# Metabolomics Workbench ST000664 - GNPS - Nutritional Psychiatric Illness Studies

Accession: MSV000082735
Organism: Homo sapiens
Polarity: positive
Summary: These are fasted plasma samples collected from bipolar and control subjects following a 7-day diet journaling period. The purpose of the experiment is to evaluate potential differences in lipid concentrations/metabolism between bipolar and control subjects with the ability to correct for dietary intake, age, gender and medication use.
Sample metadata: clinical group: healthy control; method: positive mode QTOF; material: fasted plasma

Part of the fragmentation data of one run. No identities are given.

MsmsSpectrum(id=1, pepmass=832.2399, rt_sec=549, data=[
    (832.238,100),
    (355.072,24),
    (184.073,11),
    (281.050,7),
    (772.612,5),
    (520.437,5),
    (601.514,5),
    (519.444,4),
    (221.086,4),
    (600.502,4),
    (773.515,4),
    (429.088,4),
    (773.487,3),
    (415.028,3),
    (575.510,3),
    (689.573,3),
    (687.635,3),
    (503.101,3)
])

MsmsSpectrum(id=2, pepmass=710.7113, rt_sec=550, data=[
    (710.711,100),
    (493.424,58),
    (439.378,18),
    (521.457,16),
    (411.348,12),
    (59.063,12),
    (465.393,7),
    (652.663,3),
    (467.401,3),
    (467.420,3),
    (647.671,2),
    (623.667,2)
])

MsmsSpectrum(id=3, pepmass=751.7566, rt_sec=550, data=[
    (646.647,100),
    (652.660,64),
    (634.649,28),
    (664.662,28),
    (264.271,18),
    (751.764,13),
    (59.063,9),
    (628.626,7),
    (284.295,4),
    (616.647,3),
    (278.282,3),
    (710.389,3),
    (282.281,3)
])

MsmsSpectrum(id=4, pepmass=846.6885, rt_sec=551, data=[
    (846.695,100),
    (195.036,64),
    (788.613,18),
    (661.612,7),
    (184.077,7),
    (575.472,5),
    (573.475,4),
    (829.714,4),
    (787.552,4),
    (116.970,4),
    (788.677,3),
    (829.680,3),
    (547.414,3),
    (518.486,3),
    (786.620,3),
    (784.605,2),
    (383.345,2),
    (661.635,2)
])

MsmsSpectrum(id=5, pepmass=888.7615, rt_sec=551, data=[
    (888.753,100),
    (853.725,42),
    (591.489,17),
    (590.486,12),
    (601.511,12),
    (589.480,10),
    (871.729,10),
    (575.512,6),
    (195.039,6),
    (597.486,6),
    (600.515,6),
    (599.501,5),
    (615.494,4),
    (588.467,3),
    (577.512,3),
    (573.478,2),
    (603.523,2),
    (602.518,2)
])

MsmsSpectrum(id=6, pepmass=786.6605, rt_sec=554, data=[
    (184.073,100),
    (489.389,89),
    (491.410,57),
    (599.505,57),
    (769.642,42),
    (597.485,39),
    (569.458,13),
    (493.426,11),
    (519.443,6),
    (369.356,5),
    (515.416,5),
    (751.626,5),
    (517.415,5),
    (261.225,5),
    (575.497,4),
    (439.375,4)
])

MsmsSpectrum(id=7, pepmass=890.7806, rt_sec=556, data=[
    (855.742,100),
    (890.772,94),
    (575.504,33),
    (599.502,28),
    (573.487,15),
    (601.518,10),
    (873.752,10),
    (577.518,8),
    (837.735,4),
    (696.594,4),
    (591.492,3),
    (232.992,3)
])

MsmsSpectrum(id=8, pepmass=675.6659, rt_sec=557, data=[
    (640.623,100),
    (360.350,45),
    (642.476,32),
    (642.282,22),
    (642.670,14),
    (641.691,13),
    (642.064,11),
    (675.661,8),
    (638.576,7),
    (658.636,7),
    (642.884,5),
    (641.721,5),
    (642.111,5),
    (641.925,4),
    (281.285,4),
    (642.857,4)
])

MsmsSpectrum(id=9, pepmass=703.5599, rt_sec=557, data=[
    (703.569,100),
    (680.613,39),
    (184.074,18),
    (615.472,13),
    (685.571,5),
    (509.317,5),
    (335.228,3),
    (495.274,2),
    (685.522,2),
    (372.097,2),
    (607.377,1),
    (573.458,1),
    (247.131,1),
    (317.204,1),
    (422.332,1),
    (686.521,1),
    (680.678,1)
])

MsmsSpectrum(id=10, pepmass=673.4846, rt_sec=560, data=[
    (638.609,100),
    (358.339,12)
])

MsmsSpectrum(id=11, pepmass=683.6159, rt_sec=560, data=[
    (370.353,100),
    (369.351,69),
    (648.580,33),
    (368.339,19),
    (367.337,13),
    (639.626,6),
    (681.447,3)
])

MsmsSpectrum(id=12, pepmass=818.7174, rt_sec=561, data=[
    (818.707,100),
    (758.610,62),
    (698.588,16),
    (100.113,10),
    (633.583,8),
    (757.599,7),
    (759.590,7),
    (760.576,6),
    (696.571,5),
    (337.244,4),
    (758.534,4),
    (681.637,4),
    (815.994,4),
    (697.577,3),
    (759.561,3),
    (184.073,3),
    (756.198,3),
    (801.772,3)
])

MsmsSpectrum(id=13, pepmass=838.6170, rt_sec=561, data=[
    (778.585,100),
    (838.617,42),
    (543.437,12),
    (419.239,9),
    (565.478,5),
    (595.468,5),
    (821.666,4),
    (551.496,4),
    (791.551,4),
    (761.496,3),
    (779.604,3),
    (577.524,3),
    (773.534,3)
])

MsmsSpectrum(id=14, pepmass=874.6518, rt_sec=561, data=[
    (680.621,100),
    (874.649,88),
    (217.018,49)
])

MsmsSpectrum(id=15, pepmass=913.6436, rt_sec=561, data=[
    (616.501,100),
    (896.737,89),
    (195.036,59),
    (600.512,57),
    (878.729,47),
    (615.494,44),
    (614.484,30),
    (599.494,30),
    (602.525,24),
    (613.488,22),
    (853.557,16),
    (601.521,13),
    (598.487,11),
    (592.496,10),
    (618.513,10),
    (896.807,8),
    (910.764,8),
    (597.489,7)
])

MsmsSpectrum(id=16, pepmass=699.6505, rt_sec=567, data=[
    (601.516,100),
    (579.532,85),
    (367.330,6),
    (368.343,6),
    (59.063,5),
    (594.546,5),
    (426.378,4),
    (447.251,4),
    (664.613,3)
])

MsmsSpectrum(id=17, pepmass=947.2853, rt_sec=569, data=[
    (947.290,100),
    (253.091,9),
    (59.062,4),
    (195.038,2),
    (195.069,2),
    (912.535,1),
    (862.590,1),
    (783.609,1),
    (930.549,1),
    (887.506,1),
    (887.616,1),
    (873.694,1),
    (862.557,1),
    (805.560,1),
    (803.675,1),
    (793.604,1),
    (753.650,1),
    (598.518,1)
])

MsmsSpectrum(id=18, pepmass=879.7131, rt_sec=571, data=[
    (879.717,100),
    (685.551,15),
    (59.063,4),
    (819.598,3),
    (717.605,2),
    (862.756,2),
    (819.643,1),
    (184.076,1),
    (794.603,1),
    (844.743,1),
    (547.470,1),
    (876.909,1),
    (649.613,1),
    (601.501,1)
])

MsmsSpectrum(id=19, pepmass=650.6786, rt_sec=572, data=[
    (650.673,100),
    (632.653,48),
    (264.266,12),
    (268.302,10),
    (282.320,9),
    (632.610,9),
    (382.402,5),
    (282.282,4),
    (368.394,4),
    (286.306,2),
    (633.650,2),
    (321.273,2),
    (354.385,2),
    (614.628,2),
    (300.320,2),
    (633.667,2)
])

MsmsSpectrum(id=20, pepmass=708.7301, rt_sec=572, data=[
    (708.733,100),
    (369.348,72),
    (411.363,68),
    (593.548,44),
    (673.643,23),
    (59.063,22),
    (371.375,22),
    (691.595,21),
    (691.699,19),
    (593.515,16),
    (411.391,13),
    (691.438,13),
    (411.348,13),
    (673.578,13),
    (673.605,13),
    (295.226,13),
    (409.352,10),
    (393.358,10)
])

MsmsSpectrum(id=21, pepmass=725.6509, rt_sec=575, data=[
    (725.659,100),
    (666.495,10),
    (707.712,8),
    (665.436,7),
    (59.062,6),
    (690.644,5),
    (542.497,4),
    (195.039,4),
    (689.696,3),
    (326.304,3),
    (536.460,3),
    (707.664,3),
    (592.464,2),
    (494.425,2),
    (507.450,1),
    (479.420,1),
    (116.970,1),
    (440.384,1)
])

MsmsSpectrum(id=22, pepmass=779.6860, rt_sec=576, data=[
    (779.682,100),
    (744.627,12),
    (59.063,12),
    (474.332,3),
    (473.324,2),
    (221.049,1),
    (762.653,1),
    (726.610,1),
    (222.046,1),
    (743.463,1),
    (777.154,1),
    (726.587,1),
    (762.620,1),
    (702.589,1),
    (462.293,1),
    (761.652,1),
    (490.331,1),
    (237.042,1)
])

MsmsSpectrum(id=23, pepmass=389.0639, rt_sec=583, data=[
    (195.036,100),
    (116.969,30),
    (371.053,20),
    (389.063,6),
    (134.978,6)
])

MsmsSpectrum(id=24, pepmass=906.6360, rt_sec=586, data=[
    (821.654,100),
    (906.638,63),
    (824.662,7),
    (601.521,5),
    (862.638,4),
    (823.670,3)
])

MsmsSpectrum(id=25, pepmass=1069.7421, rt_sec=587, data=[
    (1069.735,100),
    (195.035,80),
    (116.969,4),
    (184.071,3)
])

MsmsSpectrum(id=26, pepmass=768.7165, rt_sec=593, data=[
    (468.412,100),
    (551.495,99),
    (469.415,90),
    (523.461,81),
    (495.433,69),
    (522.460,65),
    (550.492,64),
    (494.431,56),
    (579.521,53),
    (467.406,49),
    (578.521,26),
    (497.450,20),
    (549.486,19),
    (521.453,19),
    (496.446,19),
    (493.426,18),
    (577.515,9),
    (525.484,6)
])

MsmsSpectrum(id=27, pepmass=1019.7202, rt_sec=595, data=[
    (1019.718,100),
    (195.036,81),
    (825.684,27),
    (824.678,8),
    (674.528,8),
    (959.716,7),
    (899.702,6),
    (899.746,6),
    (116.972,5),
    (655.459,3),
    (823.675,3),
    (959.751,3)
])

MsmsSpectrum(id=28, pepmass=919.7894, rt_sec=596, data=[
    (598.487,100),
    (902.726,93),
    (597.484,66),
    (600.506,64),
    (574.488,58),
    (624.502,55),
    (622.488,51),
    (599.499,44),
    (573.485,35),
    (623.495,29),
    (621.485,22),
    (648.503,19),
    (337.273,16),
    (626.519,13),
    (620.480,12),
    (884.726,9),
    (916.812,9),
    (625.514,8)
])

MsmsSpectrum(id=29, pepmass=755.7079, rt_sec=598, data=[
    (482.429,100),
    (496.442,80),
    (538.492,78),
    (510.459,66),
    (495.440,43),
    (481.423,41),
    (509.454,34),
    (537.486,27),
    (468.411,21),
    (524.481,12),
    (467.411,12),
    (566.522,11),
    (523.475,7),
    (454.396,6),
    (524.458,5),
    (552.517,5),
    (453.389,4),
    (123.115,3)
])

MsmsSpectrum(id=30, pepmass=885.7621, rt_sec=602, data=[
    (885.754,100),
    (59.064,26),
    (882.912,4),
    (868.724,1)
])

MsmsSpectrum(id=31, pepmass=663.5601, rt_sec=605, data=[
    (369.354,100),
    (607.389,39),
    (495.266,31),
    (551.325,22),
    (295.238,6),
    (439.205,5),
    (147.119,5),
    (439.182,4),
    (383.163,4)
])

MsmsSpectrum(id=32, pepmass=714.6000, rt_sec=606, data=[
    (369.351,100),
    (714.598,49),
    (367.335,21),
    (385.347,13),
    (161.133,3)
])

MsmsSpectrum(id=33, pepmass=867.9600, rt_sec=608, data=[
    (564.793,100),
    (612.881,72),
    (565.797,72),
    (580.531,64),
    (579.525,62),
    (563.813,59),
    (799.659,44),
    (549.482,43),
    (563.789,43),
    (599.507,40),
    (611.876,38),
    (578.513,37),
    (850.727,34),
    (579.556,29),
    (580.562,25),
    (608.559,22),
    (563.758,21),
    (864.924,17)
])

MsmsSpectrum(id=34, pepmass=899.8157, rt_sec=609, data=[
    (882.750,100),
    (602.514,93),
    (601.508,89),
    (600.502,77),
    (603.525,52),
    (599.494,50),
    (604.527,44),
    (598.489,24),
    (864.734,12),
    (59.063,6),
    (597.485,5),
    (881.747,4),
    (626.516,4),
    (262.223,4),
    (625.510,3),
    (896.895,3),
    (261.222,3),
    (263.235,3)
])

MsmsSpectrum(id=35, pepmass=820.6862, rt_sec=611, data=[
    (523.467,100),
    (575.498,97),
    (547.467,97),
    (521.452,91),
    (603.530,70),
    (549.485,48),
    (519.439,22),
    (577.514,19),
    (803.708,15),
    (263.237,9),
    (818.108,7),
    (785.698,5),
    (211.206,5),
    (265.253,5),
    (313.273,4),
    (239.237,4),
    (285.242,4),
    (245.226,3)
])

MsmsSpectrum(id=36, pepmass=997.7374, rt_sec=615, data=[
    (195.037,100),
    (937.728,26),
    (575.494,12),
    (892.837,8),
    (649.522,7),
    (652.532,6),
    (650.525,5),
    (938.746,5),
    (116.968,5),
    (980.656,5),
    (599.508,5),
    (877.722,5),
    (951.709,4),
    (143.118,4),
    (903.749,4),
    (655.441,4),
    (980.723,3),
    (631.448,3)
])

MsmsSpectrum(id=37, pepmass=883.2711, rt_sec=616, data=[
    (883.275,100),
    (579.820,32),
    (578.813,22),
    (580.833,18),
    (610.878,15),
    (851.710,14),
    (581.830,11),
    (611.889,8),
    (612.889,7),
    (611.864,5),
    (613.898,5),
    (582.821,3),
    (600.501,2),
    (578.773,2),
    (851.770,2),
    (864.765,1),
    (599.491,1),
    (609.487,1)
])

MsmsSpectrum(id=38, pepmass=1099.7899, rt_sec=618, data=[
    (905.742,100),
    (1099.783,80),
    (195.035,69),
    (904.736,19),
    (116.968,3),
    (903.753,3)
])

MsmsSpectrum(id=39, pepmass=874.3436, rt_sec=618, data=[
    (576.504,100),
    (600.505,81),
    (575.500,59),
    (577.510,56),
    (601.509,46),
    (857.747,34),
    (599.502,33),
    (856.745,27),
    (574.490,27),
    (578.520,24),
    (602.521,12),
    (579.524,12),
    (573.487,12),
    (603.525,8),
    (839.739,4),
    (263.237,4),
    (838.734,4)
])

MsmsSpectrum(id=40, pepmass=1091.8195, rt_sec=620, data=[
    (237.083,100),
    (1091.807,28),
    (195.036,21),
    (903.711,9),
    (903.753,5),
    (929.757,4),
    (927.735,4),
    (1074.745,3),
    (936.556,3)
])

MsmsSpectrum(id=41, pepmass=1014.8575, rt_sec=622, data=[
    (929.759,100),
    (1014.847,86),
    (954.707,24),
    (932.772,15),
    (955.666,11),
    (970.731,7),
    (853.709,7),
    (601.526,5),
    (997.842,5),
    (827.718,4),
    (116.108,3),
    (853.741,3),
    (955.780,3),
    (856.730,3)
])

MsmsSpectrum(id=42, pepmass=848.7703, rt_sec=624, data=[
    (549.482,100),
    (575.498,81),
    (603.528,69),
    (577.513,58),
    (551.499,50),
    (848.761,47),
    (831.739,18),
    (551.021,7),
    (265.252,7),
    (547.469,6),
    (846.047,6),
    (313.273,5),
    (239.237,4),
    (263.237,4),
    (577.072,3),
    (339.289,3),
    (813.731,3)
])

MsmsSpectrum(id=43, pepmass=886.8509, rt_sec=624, data=[
    (589.516,100),
    (599.501,70),
    (587.501,57),
    (601.517,49),
    (869.755,47),
    (591.532,19),
    (868.845,11),
    (613.516,9),
    (851.744,6),
    (603.531,6),
    (575.502,6),
    (563.499,5),
    (263.237,5),
    (627.531,4),
    (883.928,4),
    (573.486,3),
    (615.527,3)
])

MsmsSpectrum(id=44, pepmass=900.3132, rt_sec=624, data=[
    (578.521,100),
    (577.516,58),
    (600.505,44),
    (579.522,41),
    (626.521,39),
    (601.512,36),
    (883.764,33),
    (602.519,31),
    (599.497,25),
    (882.760,25),
    (603.524,24),
    (604.533,20),
    (576.503,19),
    (627.523,17),
    (625.515,14),
    (900.311,14),
    (575.501,9),
    (598.488,8)
])

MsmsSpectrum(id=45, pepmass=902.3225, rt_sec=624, data=[
    (902.318,100),
    (597.862,60),
    (613.888,28),
    (579.521,12),
    (602.516,11),
    (580.523,9),
    (578.517,9),
    (603.526,8),
    (604.529,7),
    (601.508,5),
    (627.519,5),
    (596.856,5),
    (577.514,4),
    (885.778,4),
    (598.865,4),
    (884.779,4),
    (628.522,4),
    (600.508,3)
])

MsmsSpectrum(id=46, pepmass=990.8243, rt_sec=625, data=[
    (930.714,100),
    (990.835,100),
    (797.062,10),
    (603.029,10),
    (931.699,6),
    (905.740,5),
    (973.070,4),
    (116.108,3)
])

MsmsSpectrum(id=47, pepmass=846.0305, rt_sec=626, data=[
    (549.480,100),
    (548.470,81),
    (548.573,59),
    (547.482,53),
    (828.812,46),
    (547.457,45),
    (828.741,45),
    (601.503,44),
    (600.525,43),
    (573.492,43),
    (828.837,31),
    (572.468,28),
    (603.509,22),
    (252.258,22),
    (573.549,22),
    (601.535,21),
    (828.695,20),
    (546.542,20)
])

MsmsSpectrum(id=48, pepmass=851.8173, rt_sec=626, data=[
    (577.508,100),
    (578.512,89),
    (552.499,61),
    (551.493,54),
    (576.504,51),
    (553.508,51),
    (554.511,37),
    (550.488,31),
    (579.520,21),
    (606.540,20),
    (605.535,19),
    (580.525,16),
    (575.498,10),
    (549.484,9),
    (604.534,8),
    (834.751,7),
    (849.040,3)
])

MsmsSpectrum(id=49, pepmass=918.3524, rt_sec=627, data=[
    (613.887,100),
    (918.343,60),
    (614.896,32),
    (612.882,31),
    (615.514,6),
    (615.894,5),
    (611.910,5),
    (915.397,4)
])

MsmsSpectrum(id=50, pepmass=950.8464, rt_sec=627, data=[
    (651.531,100),
    (933.784,94),
    (603.532,61),
    (653.546,58),
    (601.514,46),
    (677.548,23),
    (629.546,18),
    (649.512,18),
    (575.496,17),
    (627.533,9),
    (625.515,8),
    (313.255,8),
    (339.286,7),
    (577.510,5),
    (915.784,5),
    (947.766,4),
    (315.269,4),
    (341.291,3)
])

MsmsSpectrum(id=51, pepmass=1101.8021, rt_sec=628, data=[
    (1101.793,100),
    (195.036,91),
    (907.763,53),
    (906.765,14),
    (875.786,5),
    (879.733,4)
])

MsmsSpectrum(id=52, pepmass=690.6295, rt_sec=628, data=[
    (370.355,100),
    (371.358,62),
    (369.350,44),
    (161.133,3)
])

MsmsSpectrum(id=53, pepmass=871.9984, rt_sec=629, data=[
    (575.497,100),
    (572.570,64),
    (574.491,54),
    (599.502,52),
    (600.517,34),
    (854.830,29),
    (576.498,27),
    (601.521,25),
    (574.584,24),
    (573.490,22),
    (854.715,21),
    (855.735,18),
    (598.590,17),
    (600.596,16),
    (597.474,15),
    (598.467,14),
    (854.743,13),
    (855.762,11)
])

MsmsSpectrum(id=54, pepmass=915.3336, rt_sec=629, data=[
    (915.327,100),
    (611.876,90),
    (610.870,86),
    (612.883,67),
    (613.889,29),
    (609.866,13),
    (614.891,4),
    (912.392,3)
])

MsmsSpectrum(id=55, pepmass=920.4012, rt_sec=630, data=[
    (615.896,100),
    (614.893,91),
    (613.891,40),
    (616.899,6),
    (612.881,4)
])

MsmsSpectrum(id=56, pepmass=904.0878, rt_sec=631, data=[
    (604.530,100),
    (603.524,92),
    (605.539,65),
    (602.519,60),
    (606.543,54),
    (886.782,41),
    (601.511,24),
    (600.500,9),
    (629.537,7),
    (630.543,6),
    (868.766,5),
    (579.524,4),
    (578.516,4),
    (900.907,3)
])

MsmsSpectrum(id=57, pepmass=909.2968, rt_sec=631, data=[
    (909.292,100),
    (606.846,19),
    (605.841,17),
    (607.850,15),
    (608.860,14),
    (604.836,11),
    (609.868,11),
    (610.870,8),
    (611.886,5),
    (604.530,4),
    (605.535,3),
    (612.881,2),
    (603.538,2),
    (603.835,2),
    (603.518,1),
    (601.500,1),
    (606.538,1),
    (603.494,1)
])

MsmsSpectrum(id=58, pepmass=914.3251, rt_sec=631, data=[
    (914.321,100),
    (610.872,59),
    (609.864,53),
    (611.877,46),
    (612.883,27),
    (613.889,12),
    (608.858,6),
    (895.862,4)
])

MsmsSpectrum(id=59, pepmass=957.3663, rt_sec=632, data=[
    (957.364,100),
    (59.063,6),
    (100.113,5),
    (83.087,1)
])

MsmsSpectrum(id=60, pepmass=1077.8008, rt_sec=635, data=[
    (1077.799,100),
    (195.037,78),
    (883.761,11),
    (116.969,3)
])

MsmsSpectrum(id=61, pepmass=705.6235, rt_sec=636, data=[
    (705.629,100),
    (59.064,40),
    (184.074,22),
    (185.075,3),
    (195.037,2),
    (369.352,1)
])

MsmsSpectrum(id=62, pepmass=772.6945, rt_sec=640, data=[
    (772.691,100),
    (100.113,29),
    (343.196,11),
    (344.195,6),
    (370.354,3),
    (369.349,2),
    (184.073,2),
    (83.087,1),
    (770.259,1)
])

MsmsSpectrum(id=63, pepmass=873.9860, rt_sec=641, data=[
    (576.506,100),
    (600.507,64),
    (575.501,63),
    (856.742,49),
    (574.594,41),
    (577.515,23),
    (574.492,22),
    (599.500,21),
    (601.516,20),
    (602.515,13),
    (856.849,10),
    (578.513,9),
    (573.486,7),
    (856.813,6),
    (252.269,5),
    (600.598,4),
    (576.625,4),
    (603.536,4)
])

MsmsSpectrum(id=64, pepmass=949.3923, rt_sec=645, data=[
    (949.403,100),
    (644.943,44),
    (612.889,18),
    (645.948,17),
    (613.887,9),
    (613.920,2),
    (643.914,2),
    (643.955,1)
])

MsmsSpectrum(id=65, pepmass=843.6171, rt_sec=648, data=[
    (195.035,100),
    (843.617,20),
    (116.968,4)
])

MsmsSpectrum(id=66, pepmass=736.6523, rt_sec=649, data=[
    (736.655,100),
    (88.076,32),
    (701.570,14),
    (369.349,13),
    (719.566,6),
    (431.288,4),
    (179.002,3),
    (437.360,3),
    (195.031,2),
    (674.875,2),
    (370.365,2),
    (194.999,2),
    (611.240,1),
    (184.073,1),
    (449.300,1),
    (261.252,1),
    (257.229,1),
    (59.062,1)
])

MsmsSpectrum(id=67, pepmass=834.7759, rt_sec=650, data=[
    (561.521,100),
    (537.522,87),
    (834.782,85),
    (575.503,22),
    (563.537,16),
    (817.760,12),
    (535.503,10),
    (774.572,10),
    (589.554,6)
])

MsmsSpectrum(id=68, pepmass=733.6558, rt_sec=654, data=[
    (733.657,100),
    (59.064,26),
    (369.346,13),
    (674.580,9),
    (184.070,9),
    (410.392,9),
    (674.604,7),
    (195.038,6),
    (95.088,2),
    (177.159,2),
    (149.132,1)
])

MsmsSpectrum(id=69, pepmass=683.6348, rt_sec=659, data=[
    (683.642,100),
    (369.341,27),
    (59.063,21),
    (666.467,17),
    (623.355,15),
    (369.361,13),
    (666.486,7),
    (195.030,6),
    (313.296,5),
    (59.072,4),
    (605.914,4),
    (563.803,4),
    (488.947,4),
    (579.522,4),
    (369.382,3),
    (609.416,2),
    (149.130,2),
    (237.091,1)
])

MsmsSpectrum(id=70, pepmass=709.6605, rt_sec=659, data=[
    (709.654,100),
    (59.063,44),
    (133.085,5),
    (647.859,3),
    (436.917,3),
    (700.951,3)
])

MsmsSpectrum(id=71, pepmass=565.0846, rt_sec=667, data=[
    (371.055,100),
    (195.036,25),
    (329.008,12),
    (565.084,10),
    (310.999,6),
    (353.048,4),
    (268.952,3)
])

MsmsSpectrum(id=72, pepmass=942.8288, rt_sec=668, data=[
    (942.833,100),
    (643.565,13),
    (603.532,13),
    (575.503,7),
    (645.589,4),
    (605.548,4),
    (645.560,4),
    (669.574,3),
    (607.572,3),
    (577.515,2),
    (925.830,2),
    (549.487,1),
    (644.613,1),
    (647.581,1),
    (657.567,1),
    (671.608,1),
    (643.612,1),
    (882.564,1)
])

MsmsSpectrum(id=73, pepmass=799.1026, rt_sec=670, data=[
    (411.047,100),
    (217.018,53),
    (605.074,31),
    (799.096,16),
    (587.052,5),
    (393.035,3)
])

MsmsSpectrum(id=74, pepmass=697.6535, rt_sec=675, data=[
    (398.385,100),
    (697.664,71),
    (397.378,44),
    (582.544,24),
    (59.062,19),
    (397.395,19),
    (580.529,10),
    (582.567,7),
    (680.414,6),
    (680.605,4),
    (150.134,3)
])
